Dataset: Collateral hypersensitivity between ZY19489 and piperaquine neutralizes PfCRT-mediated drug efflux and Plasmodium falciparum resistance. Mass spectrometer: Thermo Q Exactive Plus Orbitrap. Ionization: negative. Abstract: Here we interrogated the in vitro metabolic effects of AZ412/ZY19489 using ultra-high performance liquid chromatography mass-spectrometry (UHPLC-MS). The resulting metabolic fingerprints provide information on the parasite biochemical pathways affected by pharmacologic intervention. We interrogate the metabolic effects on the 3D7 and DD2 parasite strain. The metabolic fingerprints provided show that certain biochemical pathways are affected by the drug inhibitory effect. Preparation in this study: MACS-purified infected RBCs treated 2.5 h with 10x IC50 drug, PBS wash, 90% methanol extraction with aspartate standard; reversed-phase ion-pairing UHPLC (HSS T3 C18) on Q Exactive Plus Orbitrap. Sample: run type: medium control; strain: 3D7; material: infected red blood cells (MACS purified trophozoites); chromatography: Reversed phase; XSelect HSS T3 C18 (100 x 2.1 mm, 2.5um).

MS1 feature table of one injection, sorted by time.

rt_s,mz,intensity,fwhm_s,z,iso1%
917,305.198,8.3e4,7,-,-
918,188.036,1.3e5,5,-,-
918,157.107,1.0e5,15,-,-
918,212.093,9.5e4,13,-,-
918,250.116,1.5e5,11,-,-
918,328.955,8.3e4,5,-,-
918,258.101,7.6e4,7,-,-
919,234.091,1.4e5,31,-,-
919,215.093,1.7e5,6,-,-
919,212.130,1.1e5,51,-,-
919,230.140,8.8e4,17,-,-
919,210.114,6.8e4,23,-,-
919,159.106,6.1e4,8,-,-
920,186.114,3.5e5,13,1,12
920,342.013,8.9e4,6,-,-
920,272.117,8.4e4,6,-,-
920,199.052,7.3e4,5,-,-
921,180.103,8.8e4,37,-,-
921,157.051,7.4e4,13,-,-
921,232.916,6.4e4,66,-,-
921,250.092,6.1e4,6,-,-
921,226.070,1.9e5,7,-,-
921,303.193,1.6e5,13,1,15
921,197.082,1.5e5,14,-,-
921,166.088,1.3e5,9,-,-
921,152.072,9.1e4,10,-,-
921,279.149,7.3e4,14,-,-
921,244.119,6.4e4,34,-,-
921,153.092,6.1e4,10,-,-
922,181.124,8.5e4,8,-,-
923,228.161,2.0e5,75,1,15
923,187.061,7.9e4,13,-,-
924,190.051,6.0e5,5,1,13
924,272.024,3.1e5,5,1,11
924,219.088,1.4e5,71,-,-
924,204.124,1.1e5,17,-,-
924,230.104,7.6e4,7,-,-
924,290.198,8.0e4,13,-,-
925,233.104,2.6e5,16,-,-
925,328.250,1.2e5,10,1,22
